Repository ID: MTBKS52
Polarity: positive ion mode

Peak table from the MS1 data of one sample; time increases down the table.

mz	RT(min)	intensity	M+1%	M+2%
450.384	15.61	1.4e1	-	-
103.960	15.61	1.4e1	-	-
223.991	15.62	3.1e1	-	-
704.704	15.62	2.4e1	-	-
797.414	15.62	1.8e1	-	-
732.716	15.62	1.7e1	-	-
110.016	15.62	1.5e1	-	-
620.602	15.63	5.6e1	-	-
630.597	15.63	3.6e1	-	-
678.695	15.63	3.5e1	-	-
674.649	15.63	3.1e1	-	-
595.605	15.63	2.9e1	-	-
643.601	15.63	1.5e1	-	-
630.588	15.64	3.8e1	-	-
600.409	15.64	2.7e1	-	-
666.682	15.64	2.7e1	-	-
714.692	15.64	2.3e1	-	-
547.498	15.64	2.0e1	-	-
675.666	15.64	1.9e1	-	-
661.443	15.64	1.5e1	-	-
113.518	15.64	1.2e1	-	-
306.906	15.64	1.2e1	-	-
406.332	15.64	5.0e1	33	-
599.407	15.64	3.7e1	-	-
628.582	15.64	3.2e1	-	-
668.625	15.64	2.8e1	-	-
672.646	15.64	2.5e1	-	-
657.596	15.64	1.5e1	-	-
540.552	15.65	5.0e1	45	-
617.422	15.65	4.1e1	63	-
665.682	15.65	2.4e1	-	-
680.705	15.65	2.1e1	-	-
217.108	15.65	1.1e1	-	-
644.610	15.66	4.6e1	-	-
616.578	15.66	3.8e1	-	-
441.305	15.66	2.0e1	-	-
513.516	15.66	1.6e1	-	-
215.124	15.66	1.5e1	-	-
698.663	15.66	1.5e1	-	-
140.959	15.66	1.5e1	-	-
744.731	15.66	1.4e1	-	-
507.458	15.66	1.2e1	-	-
244.887	15.66	1.1e1	-	-
565.559	15.67	3.5e1	-	-
453.787	15.67	2.3e1	-	-
587.531	15.67	2.0e1	-	-
686.675	15.67	1.8e1	-	-
582.593	15.68	5.7e1	-	-
313.269	15.68	3.9e1	-	-
496.490	15.68	3.8e1	34	-
660.637	15.68	3.8e1	-	-
637.640	15.68	3.0e1	-	-
539.539	15.68	3.0e1	-	-
704.694	15.68	2.8e1	-	-
494.463	15.68	2.8e1	-	-
603.552	15.68	2.7e1	-	-
656.618	15.68	2.1e1	-	-
611.639	15.68	1.9e1	-	-
112.089	15.68	1.8e1	-	-
696.652	15.68	1.8e1	-	-
562.529	15.69	5.7e1	-	-
589.538	15.69	3.4e1	-	-
572.520	15.69	2.4e1	-	-
561.511	15.69	2.1e1	-	-
678.679	15.69	4.0e1	-	-
512.518	15.69	3.8e1	-	-
688.661	15.69	3.4e1	-	-
313.273	15.69	3.2e1	-	-
413.276	15.69	3.1e1	-	-
647.613	15.69	3.1e1	-	-
601.540	15.69	2.4e1	-	-
775.437	15.69	2.2e1	-	-
598.631	15.69	2.2e1	-	-
584.603	15.69	2.0e1	-	-
500.517	15.69	1.8e1	-	-
527.537	15.69	1.7e1	-	-
629.584	15.69	1.6e1	-	-
534.505	15.70	4.5e1	-	-
577.552	15.70	3.1e1	-	-
623.634	15.70	3.1e1	-	-
658.629	15.70	2.8e1	-	-
617.576	15.70	2.4e1	-	-
558.510	15.70	2.1e1	-	-
665.685	15.70	1.7e1	-	-
455.293	15.70	1.4e1	-	-
406.327	15.71	4.9e1	-	-
529.247	15.71	3.4e1	-	-
690.690	15.71	3.0e1	-	-
603.561	15.71	2.8e1	-	-
653.680	15.71	2.4e1	-	-
273.172	15.71	2.4e1	-	-
494.470	15.71	2.2e1	-	-
182.190	15.71	1.5e1	-	-
492.446	15.71	1.3e1	-	-
632.607	15.72	5.5e1	-	-
624.637	15.72	4.4e1	-	-
648.649	15.72	4.2e1	-	-
498.497	15.72	3.1e1	-	-
145.956	15.72	3.1e1	-	-
702.678	15.72	2.8e1	-	-
511.507	15.72	2.3e1	-	-
484.489	15.72	1.7e1	-	-
144.984	15.73	5.7e1	-	-
596.604	15.73	4.8e1	46	-
579.569	15.73	3.5e1	-	-
560.510	15.73	3.4e1	-	-
600.542	15.73	2.9e1	-	-
532.482	15.73	2.7e1	-	-
525.504	15.73	2.1e1	-	-
229.141	15.73	1.7e1	-	-
338.342	15.74	4.9e1	-	-
644.612	15.74	4.6e1	-	-
619.599	15.74	3.6e1	-	-
510.501	15.74	3.5e1	-	-
692.699	15.74	3.2e1	-	-
506.465	15.74	3.1e1	-	-
665.662	15.74	2.5e1	-	-
508.266	15.74	2.1e1	-	-
535.504	15.74	1.5e1	-	-
144.983	15.75	5.4e1	-	-
142.987	15.75	2.4e1	-	-
615.564	15.75	2.0e1	-	-
229.152	15.75	1.9e1	-	-
129.989	15.75	1.5e1	-	-
648.635	15.75	5.5e1	-	-
427.299	15.75	2.5e1	-	-
588.546	15.76	4.8e1	-	-
574.532	15.76	4.5e1	-	-
508.485	15.76	3.8e1	43	-
605.585	15.76	3.6e1	-	-
638.656	15.76	3.6e1	-	-
637.630	15.76	3.5e1	-	-
633.619	15.76	2.8e1	-	-
284.916	15.76	2.3e1	-	-
548.518	15.77	5.1e1	-	-
652.660	15.77	3.7e1	-	-
678.688	15.77	3.0e1	-	-
165.997	15.77	2.5e1	-	-
670.633	15.77	2.4e1	-	-
441.299	15.77	2.3e1	-	-
612.635	15.77	1.7e1	-	-
522.495	15.78	4.2e1	-	-
676.669	15.78	4.0e1	-	-
510.494	15.78	3.9e1	-	-
573.392	15.78	3.6e1	-	-
565.542	15.78	3.5e1	-	-
589.557	15.78	2.8e1	-	-
521.482	15.78	2.1e1	-	-
657.608	15.78	1.6e1	-	-
112.084	15.78	1.3e1	-	-
185.111	15.78	1.2e1	-	-
526.530	15.79	5.2e1	-	-
650.661	15.79	5.0e1	-	-
510.504	15.79	4.4e1	-	-
558.497	15.79	3.1e1	-	-
673.651	15.79	2.3e1	-	-
625.651	15.79	2.1e1	-	-
728.705	15.79	1.7e1	-	-
746.753	15.79	1.5e1	-	-
602.562	15.80	4.5e1	-	-
621.616	15.80	4.3e1	-	-
182.963	15.80	3.8e1	-	-
556.575	15.80	3.0e1	-	-
609.607	15.80	2.9e1	-	-
614.554	15.80	2.9e1	-	-
518.457	15.80	1.5e1	-	-
715.702	15.80	1.4e1	-	-
638.643	15.80	5.2e1	-	-
649.651	15.80	2.7e1	-	-
665.661	15.80	2.5e1	-	-
651.638	15.80	2.5e1	-	-
712.664	15.80	2.2e1	-	-
138.978	15.80	1.7e1	-	-
667.684	15.80	1.7e1	-	-
500.522	15.80	1.6e1	-	-
581.581	15.81	4.1e1	-	-
591.567	15.81	3.9e1	-	-
642.585	15.81	3.2e1	-	-
644.609	15.81	3.1e1	-	-
226.957	15.81	2.2e1	-	-
101.009	15.81	2.2e1	-	-
514.535	15.81	1.9e1	-	-
117.962	15.81	1.2e1	-	-
674.647	15.82	3.4e1	-	-
480.406	15.82	3.2e1	-	-
656.604	15.82	3.0e1	-	-
397.214	15.82	3.0e1	-	-
611.629	15.82	2.8e1	-	-
643.602	15.82	2.2e1	-	-
728.721	15.82	2.0e1	-	-
470.477	15.82	1.8e1	-	-
603.569	15.83	3.7e1	-	-
672.628	15.83	3.7e1	-	-
659.622	15.83	2.3e1	-	-
186.148	15.83	1.2e1	-	-
646.623	15.84	5.7e1	-	-
662.653	15.84	4.9e1	-	-
243.887	15.84	4.5e1	-	-
704.698	15.84	3.5e1	-	-
692.685	15.84	2.5e1	-	-
716.696	15.84	1.9e1	-	-
215.128	15.84	1.7e1	-	-
157.085	15.84	1.4e1	-	-
534.500	15.85	4.2e1	-	-
607.587	15.85	4.1e1	-	-
651.652	15.85	2.9e1	-	-
541.560	15.85	2.1e1	-	-
528.545	15.85	2.0e1	-	-
691.703	15.85	1.9e1	-	-
767.442	15.85	1.6e1	-	-
533.497	15.85	1.5e1	-	-
927.225	15.85	1.4e1	-	-
529.368	15.86	5.5e1	-	-
522.501	15.86	4.6e1	51	-
546.496	15.86	2.9e1	-	-
484.489	15.86	2.4e1	-	-
679.695	15.86	2.3e1	-	-
427.307	15.86	2.0e1	-	-
229.141	15.86	1.8e1	-	-
511.508	15.86	1.7e1	-	-
555.571	15.86	3.4e1	-	-
535.495	15.86	1.7e1	-	-
102.128	15.86	1.7e1	-	-
689.689	15.86	1.4e1	-	-
758.730	15.86	1.2e1	-	-
593.580	15.87	5.0e1	-	-
652.671	15.87	3.5e1	-	-
145.960	15.87	2.7e1	-	-
492.456	15.87	1.8e1	-	-
504.445	15.87	1.4e1	-	-
736.747	15.87	1.3e1	-	-
661.645	15.88	3.5e1	-	-
702.686	15.88	3.0e1	-	-
631.582	15.88	2.7e1	-	-
639.666	15.88	2.7e1	-	-
450.386	15.88	1.8e1	-	-
567.365	15.88	1.4e1	-	-
928.263	15.88	1.2e1	-	-
540.547	15.89	5.5e1	-	-
607.601	15.89	4.8e1	-	-
512.512	15.89	3.7e1	-	-
495.468	15.89	1.5e1	-	-
581.574	15.90	3.9e1	-	-
605.566	15.90	3.4e1	-	-
549.519	15.90	2.8e1	-	-
706.713	15.90	2.8e1	-	-
265.963	15.90	1.6e1	-	-
138.982	15.90	1.2e1	-	-
560.522	15.91	3.8e1	-	-
658.624	15.91	3.7e1	-	-
537.521	15.91	2.7e1	-	-
654.683	15.91	2.2e1	-	-
710.666	15.91	2.2e1	-	-
136.021	15.91	2.0e1	-	-
685.646	15.91	1.3e1	-	-
676.673	15.91	4.9e1	-	-
611.636	15.91	2.8e1	-	-
675.663	15.91	2.5e1	-	-
442.314	15.91	2.4e1	-	-
687.658	15.91	2.0e1	-	-
565.550	15.92	3.8e1	-	-
551.539	15.92	3.7e1	-	-
937.579	15.92	3.5e1	-	-
625.644	15.92	2.3e1	-	-
665.674	15.92	2.3e1	-	-
103.957	15.92	2.2e1	-	-
355.279	15.92	1.7e1	-	-
399.320	15.92	1.6e1	-	-
513.523	15.92	1.5e1	-	-
746.741	15.92	1.5e1	-	-
660.634	15.93	4.3e1	-	-
570.601	15.93	2.9e1	-	-
498.506	15.93	2.9e1	-	-
569.585	15.93	2.7e1	-	-
813.502	15.93	2.0e1	-	-
742.712	15.93	1.9e1	-	-
652.656	15.94	5.5e1	-	-
588.542	15.94	3.9e1	-	-
639.655	15.94	2.7e1	-	-
427.297	15.94	2.2e1	-	-
182.193	15.94	2.0e1	-	-
585.522	15.94	1.4e1	-	-
715.713	15.94	1.2e1	-	-
692.694	15.95	3.8e1	-	-
628.572	15.95	3.2e1	-	-
146.981	15.95	2.6e1	-	-
182.189	15.95	1.6e1	-	-
101.010	15.95	1.4e1	-	-
563.527	15.96	3.0e1	-	-
541.551	15.96	3.0e1	-	-
700.659	15.96	2.8e1	-	-
100.012	15.96	2.2e1	-	-
674.651	15.97	3.7e1	-	-
603.555	15.97	3.2e1	-	-
555.563	15.97	3.0e1	-	-
338.343	15.97	2.8e1	-	-
186.980	15.97	2.8e1	-	-
714.689	15.97	2.2e1	-	-
464.408	15.97	1.9e1	-	-
165.997	15.97	1.2e1	-	-
610.621	15.97	5.3e1	-	-
624.639	15.97	5.0e1	-	-
649.650	15.97	3.1e1	-	-
546.507	15.97	2.8e1	-	-
498.498	15.97	2.5e1	-	-
223.994	15.97	2.3e1	-	-
734.750	15.97	2.0e1	-	-
215.123	15.98	2.2e1	-	-
722.741	15.98	1.8e1	-	-
526.525	15.99	4.4e1	-	-
226.954	15.99	3.4e1	-	-
520.485	15.99	3.1e1	-	-
700.675	15.99	3.0e1	58	-
659.631	15.99	2.8e1	-	-
661.633	15.99	2.8e1	-	-
680.702	15.99	2.6e1	-	-
645.606	15.99	2.5e1	-	-
113.016	15.99	2.5e1	-	-
525.512	15.99	2.4e1	-	-
484.476	15.99	2.3e1	-	-
584.615	15.99	2.1e1	-	-
573.518	15.99	1.6e1	-	-
284.915	15.99	1.3e1	-	-
797.419	15.99	1.2e1	-	-
581.582	16.00	4.4e1	-	-
672.636	16.00	4.2e1	-	-
588.544	16.00	4.1e1	-	-
813.515	16.00	3.7e1	-	-
635.639	16.00	3.2e1	-	-
511.497	16.00	1.8e1	-	-
497.489	16.00	1.7e1	-	-
470.470	16.00	1.4e1	-	-
697.648	16.00	1.3e1	-	-
593.586	16.01	4.0e1	-	-
413.276	16.01	3.9e1	-	-
666.682	16.01	3.7e1	-	-
633.608	16.01	3.6e1	-	-
494.464	16.01	2.6e1	-	-
621.456	16.01	2.0e1	-	-
170.095	16.01	1.4e1	-	-
804.529	16.01	1.3e1	-	-
157.084	16.01	1.3e1	-	-
662.654	16.02	5.5e1	-	-
624.628	16.02	5.2e1	-	-
510.503	16.02	3.9e1	-	-
617.580	16.02	3.5e1	-	-
611.632	16.02	2.8e1	-	-
691.686	16.02	2.5e1	-	-
558.499	16.02	2.2e1	-	-
572.514	16.02	2.2e1	-	-
675.675	16.02	2.0e1	-	-
740.711	16.02	1.9e1	-	-
102.130	16.02	1.8e1	-	-
543.568	16.02	1.2e1	-	-
609.609	16.02	4.4e1	-	-
614.555	16.02	3.7e1	-	-
653.672	16.02	2.6e1	-	-
677.669	16.02	2.5e1	-	-
717.697	16.02	1.8e1	-	-
715.196	16.02	1.6e1	-	-
617.424	16.03	5.8e1	-	-
636.632	16.03	5.4e1	-	-
648.646	16.03	5.1e1	-	-
623.629	16.03	3.7e1	-	-
686.656	16.03	3.6e1	-	-
583.586	16.03	3.6e1	-	-
546.501	16.03	3.2e1	-	-
158.967	16.03	2.1e1	-	-
734.760	16.03	2.0e1	-	-
533.479	16.03	1.7e1	-	-
143.959	16.04	5.3e1	-	-
229.144	16.04	2.7e1	-	-
223.989	16.04	2.2e1	-	-
718.709	16.04	2.2e1	-	-
142.990	16.04	1.6e1	-	-
102.091	16.04	1.5e1	-	-
185.116	16.04	1.2e1	-	-
596.610	16.05	5.5e1	-	-
593.573	16.05	3.9e1	-	-
619.604	16.05	3.6e1	-	-
496.487	16.05	3.0e1	50	-
651.648	16.05	2.7e1	-	-
535.494	16.05	2.5e1	-	-
654.578	16.05	2.1e1	-	-
471.321	16.05	2.0e1	-	-
102.126	16.05	1.9e1	-	-
545.490	16.05	1.5e1	-	-
664.665	16.06	5.5e1	-	-
534.502	16.06	4.8e1	-	-
579.569	16.06	4.7e1	-	-
427.298	16.06	3.0e1	-	-
575.532	16.06	2.8e1	-	-
716.700	16.06	2.6e1	-	-
537.517	16.06	2.5e1	-	-
694.710	16.06	2.2e1	-	-
506.467	16.06	2.1e1	-	-
101.506	16.06	1.3e1	-	-
602.564	16.07	5.1e1	-	-
522.493	16.07	3.8e1	-	-
656.612	16.07	3.1e1	-	-
